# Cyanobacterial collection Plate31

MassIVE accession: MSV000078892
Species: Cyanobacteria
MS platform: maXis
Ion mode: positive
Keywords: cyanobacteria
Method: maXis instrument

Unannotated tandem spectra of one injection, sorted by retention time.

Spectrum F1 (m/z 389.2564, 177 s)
strong (>30%): 389.254
medium (5-30%): 238.091 217.074 373.149 210.096 300.779 279.720 124.906 245.023 329.163 139.049 180.005 362.103 371.189

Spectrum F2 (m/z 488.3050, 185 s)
strong (>30%): 488.298
medium (5-30%): 413.267 471.294 452.280 414.276 327.137 470.290 268.970 405.695 287.326 302.112 445.052 211.888 325.126

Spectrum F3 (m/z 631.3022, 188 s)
strong (>30%): 327.143
medium (5-30%): 328.145 223.098 241.134 521.379 371.106 149.094 224.105 289.171 327.063 301.141
weak (<5%): 355.197 213.069 253.148

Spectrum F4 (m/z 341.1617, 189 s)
strong (>30%): 261.112 339.177 321.207 241.108 191.780 219.137 339.230 135.088 265.116 295.199 140.147 237.118 240.239 187.104

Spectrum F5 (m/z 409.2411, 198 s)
strong (>30%): 219.124 409.243 74.060 223.097 155.075 342.230 231.098 220.018 228.082 407.230 195.060 197.091 116.049 129.063

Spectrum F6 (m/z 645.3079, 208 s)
strong (>30%): 287.084
medium (5-30%): 288.091 289.079 57.999 140.998 628.159 201.251 263.120 294.939 565.159 628.364 193.958 289.133 291.079

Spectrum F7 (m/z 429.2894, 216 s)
strong (>30%): 387.244 388.238 226.956 427.251 411.895 301.164 158.968 217.091 205.251 341.038 259.286 86.061 165.083 372.148

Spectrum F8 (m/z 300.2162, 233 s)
strong (>30%): 239.162
medium (5-30%): 240.168 127.005 182.103 188.902 280.985 263.185 273.262 185.041 200.115 285.288 119.087 197.119 280.952

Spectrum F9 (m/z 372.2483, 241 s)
strong (>30%): 356.212 239.164
medium (5-30%): 367.403 163.069 314.749 149.041 173.050 251.157 171.113 140.050 158.967 167.073 169.112 96.082

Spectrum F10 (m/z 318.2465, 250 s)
strong (>30%): 239.162
medium (5-30%): 240.164 318.242
weak (<5%): 199.898 239.206 154.184 101.001 257.165 101.019 294.163 155.085 174.999 238.139 100.073

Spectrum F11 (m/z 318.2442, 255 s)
strong (>30%): 239.161 318.241
medium (5-30%): 240.163 180.975 201.183 168.980 107.922
weak (<5%): 230.765 300.200 127.005 195.204 145.010 47.047 283.204

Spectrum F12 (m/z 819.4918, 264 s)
strong (>30%): 421.234 422.240
medium (5-30%): 423.240
weak (<5%): 420.246 267.136 418.255 819.487 275.980 171.085 289.140 203.045 239.166 327.196 208.055

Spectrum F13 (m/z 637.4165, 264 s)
strong (>30%): 421.234
medium (5-30%): 422.237 241.104 239.163 423.209 242.099
weak (<5%): 560.343 232.127 369.186 235.134 421.728 268.144 420.323 555.140

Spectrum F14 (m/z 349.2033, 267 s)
strong (>30%): 349.199
medium (5-30%): 239.163 143.093 199.828 224.144 304.278 209.084 274.165 323.960 136.079 293.164 329.223 138.032 298.797

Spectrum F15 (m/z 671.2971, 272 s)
strong (>30%): 671.288 309.130 281.098 395.165 299.109
medium (5-30%): 481.198 385.148 471.180 223.092 195.062 396.169 385.191 310.145 421.234

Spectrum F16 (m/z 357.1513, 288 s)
strong (>30%): 357.153 328.204 119.082 152.054 339.219 57.028 128.052 93.080 228.984 99.025 255.181 166.073 180.087 271.793

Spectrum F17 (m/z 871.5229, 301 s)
strong (>30%): 447.248
medium (5-30%): 448.253 293.149
weak (<5%): 449.255 451.254 355.190 341.748 389.987 654.564 450.275 827.962 112.078 450.933 483.261

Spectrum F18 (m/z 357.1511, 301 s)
strong (>30%): 328.201 180.079 313.186 300.912 191.854 161.139 140.052 162.125 191.091 274.155 91.053 97.103 94.064 179.066

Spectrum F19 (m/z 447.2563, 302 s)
strong (>30%): 447.250
medium (5-30%): 293.151 290.692 326.179 445.300 178.090 407.215 148.992 171.100 225.128 430.111 381.191 394.054 395.327

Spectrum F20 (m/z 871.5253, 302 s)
strong (>30%): 447.248
medium (5-30%): 448.253 449.261 293.152 447.080
weak (<5%): 190.231 285.154 355.196 482.194 203.102 277.208 384.075 367.206 818.261

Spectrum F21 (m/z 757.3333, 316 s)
strong (>30%): 757.326 385.145 281.096 395.169 367.133 653.279
medium (5-30%): 195.065 309.129 481.205 453.183 471.184 557.221 482.202 213.071

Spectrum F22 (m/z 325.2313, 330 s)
strong (>30%): 281.167 176.107
medium (5-30%): 253.138 282.168 132.046 284.150 182.236 240.029 254.156 220.048 225.965 210.125 98.991 285.280

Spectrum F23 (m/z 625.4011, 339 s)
strong (>30%): 340.990 594.753 218.071 318.252 448.274 487.176 288.927 586.280 247.104 371.167 107.966 155.063 438.314 557.765

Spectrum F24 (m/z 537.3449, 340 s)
strong (>30%): 476.295 204.949 381.125 185.046 426.113 72.915 220.172 517.287 214.941 496.107 142.071 171.069 301.109 344.823

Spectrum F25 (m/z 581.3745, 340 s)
strong (>30%): 581.368
weak (<5%): 509.801 185.079 365.149 67.988 200.098 414.829 435.282 338.148 431.859 172.065 392.263 249.167 577.069

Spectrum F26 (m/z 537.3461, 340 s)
strong (>30%): 537.340
medium (5-30%): 111.042 199.103 300.161 341.126 261.107 260.088
weak (<5%): 123.057 465.237 257.147 243.178 322.670 363.269 489.824

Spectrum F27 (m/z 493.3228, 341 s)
strong (>30%): 442.198 490.996 431.111 111.038 146.067 420.169 200.097 343.184 333.208 419.166 121.098 160.800 171.061 214.122

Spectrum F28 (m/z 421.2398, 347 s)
strong (>30%): 295.200 131.090 245.124 134.071 267.031 361.264 295.086 236.150 177.088 261.106 414.217 351.173 288.927 180.948

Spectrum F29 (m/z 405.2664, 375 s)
strong (>30%): 405.261
medium (5-30%): 335.127 319.182 346.043 336.130 141.069 382.057 155.018 364.103 183.120 154.981
weak (<5%): 169.091 327.236 395.386

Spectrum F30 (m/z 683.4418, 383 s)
strong (>30%): 683.435
medium (5-30%): 361.236 597.327 262.089 158.965 207.116 255.157 409.227 648.937 680.050 466.329 435.180 301.166 199.095

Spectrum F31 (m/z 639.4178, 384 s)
strong (>30%): 639.411
medium (5-30%): 637.402 382.210 343.148 553.295 297.100 318.256 413.259 215.081 566.926 398.218 414.202 300.996 163.133

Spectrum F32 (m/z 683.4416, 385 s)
strong (>30%): 683.437
medium (5-30%): 457.321 386.178 343.152 409.243 301.141
weak (<5%): 634.342 187.088 349.172 599.262 638.559 305.122 557.033 532.981

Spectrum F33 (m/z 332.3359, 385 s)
strong (>30%): 332.332
medium (5-30%): 240.268 227.197 330.198 184.181 301.186 91.056 242.282 219.989 166.003 330.757 256.009 276.791 303.675

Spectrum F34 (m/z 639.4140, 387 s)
strong (>30%): 639.407
medium (5-30%): 343.148
weak (<5%): 341.202 553.285 486.652 572.144 253.156 519.321 66.973 446.215 171.126 554.297 156.086 171.066

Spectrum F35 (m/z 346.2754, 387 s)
strong (>30%): 346.271
medium (5-30%): 344.152 205.080 341.221 293.938 150.077 61.066 111.082 154.019 235.123 329.262 146.963 227.034 335.171

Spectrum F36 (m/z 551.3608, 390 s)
strong (>30%): 551.356
medium (5-30%): 188.064
weak (<5%): 331.230 155.065 143.067 359.221 276.198 423.211 507.291 217.064 292.136 527.220 301.147 362.802

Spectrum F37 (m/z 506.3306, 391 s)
strong (>30%): 506.323
medium (5-30%): 421.223 243.117
weak (<5%): 338.214 460.317 504.245 164.108 184.100 187.006 263.097 492.540 259.122 155.063 185.088

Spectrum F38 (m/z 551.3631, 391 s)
strong (>30%): 425.208 199.092 549.388 155.076 276.152 331.181 215.101 443.789 433.220 171.059 223.084 111.042 188.069 471.485

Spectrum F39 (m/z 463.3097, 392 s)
strong (>30%): 463.303
medium (5-30%): 461.288 337.185 156.073 377.197 415.179 313.043 281.168 293.989 445.186 180.994 292.844 203.098 372.682

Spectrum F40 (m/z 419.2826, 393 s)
strong (>30%): 419.279
medium (5-30%): 294.136 319.122 304.267 319.232 293.226 320.988 169.035 353.204 199.100 258.131 360.191 142.059 406.288

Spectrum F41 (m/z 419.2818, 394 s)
strong (>30%): 419.277
medium (5-30%): 293.140 319.224
weak (<5%): 109.101 152.833 257.220 353.189 171.077 294.140 110.031 160.122 171.056 272.093 329.082

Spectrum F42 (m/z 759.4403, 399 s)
strong (>30%): 759.431 646.340
medium (5-30%): 647.349 515.894 577.088 315.177 331.227 697.399 402.188 507.673 286.099 367.247 210.148 539.243

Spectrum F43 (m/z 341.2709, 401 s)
strong (>30%): 341.266
medium (5-30%): 123.052 282.906 205.186 225.122 317.892 175.062 283.191 296.931 285.046 301.140 131.085 199.038 338.297

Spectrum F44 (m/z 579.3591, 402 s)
strong (>30%): 579.351
medium (5-30%): 309.201 174.112 557.862 334.960 301.137 308.104 116.053 509.148 169.050 175.112 200.167 493.066 171.098

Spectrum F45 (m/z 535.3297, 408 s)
strong (>30%): 535.327
medium (5-30%): 459.323 460.330 189.123 386.963 533.329 310.145 471.122 157.042 240.165 239.138 265.177 177.120 179.132

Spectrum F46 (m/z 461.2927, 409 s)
strong (>30%): 461.286
medium (5-30%): 163.111 397.181 215.137 231.103 207.160 403.173 281.176 372.164 261.006 267.190 127.034 226.950 282.181

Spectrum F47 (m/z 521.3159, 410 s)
strong (>30%): 521.308
medium (5-30%): 453.162 177.955 518.383 170.092 156.078 518.820 172.115 258.227 309.207 367.194 385.166 416.133 510.566

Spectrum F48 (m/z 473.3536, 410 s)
strong (>30%): 385.248 401.665 120.041 219.096 180.091 215.125 177.167 200.947 347.164 237.014 406.936 441.262 176.152 276.232

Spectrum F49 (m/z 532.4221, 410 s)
strong (>30%): 459.327 276.233 530.368
medium (5-30%): 460.324 131.054 499.145 529.976 493.214 404.750 122.064 280.199 483.695 374.153 403.278

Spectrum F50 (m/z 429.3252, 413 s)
strong (>30%): 429.319
medium (5-30%): 226.958 183.126 297.686 427.278 346.988 176.976 249.176 271.321 147.115 201.175 391.679 186.136 265.210

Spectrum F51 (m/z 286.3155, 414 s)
strong (>30%): 284.297 171.116 284.326 271.151 128.063 203.090 220.928 268.288 216.141 269.332

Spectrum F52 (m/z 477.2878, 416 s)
strong (>30%): 477.281
medium (5-30%): 337.175 431.293
weak (<5%): 219.072 404.441 253.917 449.299 139.067 162.897 184.065 309.045 413.412 154.029 182.185

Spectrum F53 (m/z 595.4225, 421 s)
strong (>30%): 309.203
medium (5-30%): 310.208 311.201 170.110 235.133 135.940 165.102 265.275 158.971 358.980 142.090 312.210 340.671 341.263

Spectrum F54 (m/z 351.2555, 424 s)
strong (>30%): 349.174 309.206 312.191 348.733 281.913 259.898 116.933 131.905
medium (5-30%): 193.108 177.167 234.139 135.113 181.809 308.272

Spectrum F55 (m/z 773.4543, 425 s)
strong (>30%): 773.445 646.346
medium (5-30%): 349.179 648.355 348.288 352.245 389.222 351.249 61.898 647.335 226.952 176.027 286.115 293.075

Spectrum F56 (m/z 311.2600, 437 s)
strong (>30%): 311.258 309.204
medium (5-30%): 308.752 288.941 283.845 51.982 138.868 156.071 245.078 99.984 122.110 271.148 302.167 295.243

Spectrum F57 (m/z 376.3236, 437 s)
strong (>30%): 374.252
medium (5-30%): 374.305 311.261 269.071 152.052 262.104 99.056 221.941 325.715 74.890 373.794 159.121 374.202 52.010

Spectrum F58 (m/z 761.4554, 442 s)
strong (>30%): 648.358 649.370 302.241 352.258 357.311 267.162 499.358 167.089 603.996 158.968 187.009 494.912 288.870 288.918

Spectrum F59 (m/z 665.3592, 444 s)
strong (>30%): 665.352
medium (5-30%): 444.844 229.127 441.212 516.406 618.750 554.200 355.291 661.817 158.971 333.248 456.955 589.244 70.881

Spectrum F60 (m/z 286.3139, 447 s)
strong (>30%): 286.310
medium (5-30%): 202.102 111.981 259.152 106.082 135.000 159.911 122.086 256.818 284.318 231.107 255.035 171.077
